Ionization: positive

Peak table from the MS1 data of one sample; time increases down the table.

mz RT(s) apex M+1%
158.962 149 4.3e1 -
145.935 149 1.0e1 -
111.987 149 7.1e0 -
275.898 149 6.1e0 -
110.024 150 5.1e0 -
219.970 152 3.7e1 -
143.961 152 9.1e0 -
201.010 152 1.7e1 -
115.971 153 6.9e0 -
149.064 153 2.5e1 -
188.042 154 1.7e1 -
110.020 154 6.2e0 -
100.509 154 7.0e0 -
374.197 155 1.3e1 -
130.971 156 3.4e1 -
206.046 157 1.5e1 -
115.963 157 1.2e1 -
114.974 157 1.2e1 -
117.961 158 6.1e0 -
132.103 159 6.8e0 -
386.105 159 5.1e0 -
186.964 162 2.5e1 -
155.003 162 3.5e1 -
112.019 162 1.2e1 -
374.109 162 5.1e0 -
202.117 163 2.2e1 -
382.184 163 9.1e0 -
130.973 164 2.9e1 -
139.026 164 8.1e0 -
143.963 164 1.1e1 -
265.979 164 8.2e0 -
360.222 165 1.2e1 -
110.023 165 5.9e0 -
102.091 166 2.5e1 -
128.954 166 3.5e1 -
516.227 166 1.7e1 -
570.151 167 3.9e1 -
111.974 168 1.0e1 -
114.971 168 1.0e1 -
389.226 168 8.1e0 -
111.022 169 2.7e1 -
158.002 169 8.5e0 -
117.937 170 9.1e0 -
231.964 171 1.3e1 -
110.019 171 9.1e0 -
132.103 171 8.1e0 -
535.143 171 3.2e1 -
281.099 172 2.5e1 -
155.006 173 3.1e1 -
102.095 173 2.5e1 -
116.976 173 5.1e0 -
201.010 174 2.1e1 -
139.965 174 1.0e1 -
155.001 174 3.0e1 -
235.145 175 4.1e1 -
130.972 175 3.1e1 -
111.976 175 1.4e1 -
182.979 176 1.5e1 -
335.113 176 4.4e1 -
135.100 177 4.1e1 -
332.217 177 1.1e1 -
467.082 178 1.9e1 -
112.961 178 9.1e0 -
391.996 178 8.1e0 -
114.976 179 1.2e1 -
142.963 180 8.2e0 -
182.988 180 1.3e1 -
100.508 180 8.1e0 -
461.226 180 7.1e0 -
116.077 180 5.1e0 -
115.964 181 1.2e1 -
148.067 181 6.1e0 -
111.985 181 1.3e1 -
303.880 181 6.1e0 -
130.969 183 3.9e1 -
114.971 184 8.8e0 -
201.008 184 2.4e1 -
169.053 184 1.0e1 -
128.954 185 3.5e1 -
147.044 185 6.1e0 -
275.112 185 2.4e1 -
100.512 185 1.2e1 -
236.153 186 2.7e1 -
115.973 186 1.3e1 -
111.981 187 1.1e1 -
177.061 187 8.1e0 -
185.987 189 1.6e1 -
376.173 189 8.5e0 -
116.071 189 7.1e0 -
100.509 189 7.1e0 -
182.983 190 1.6e1 -
155.004 190 2.8e1 -
142.965 193 7.2e0 -
353.091 194 4.2e1 -
100.513 194 6.1e0 -
111.023 194 2.6e1 -
354.107 194 5.1e0 -
166.087 195 1.1e1 -
178.058 196 8.1e0 -
145.933 196 7.8e0 -
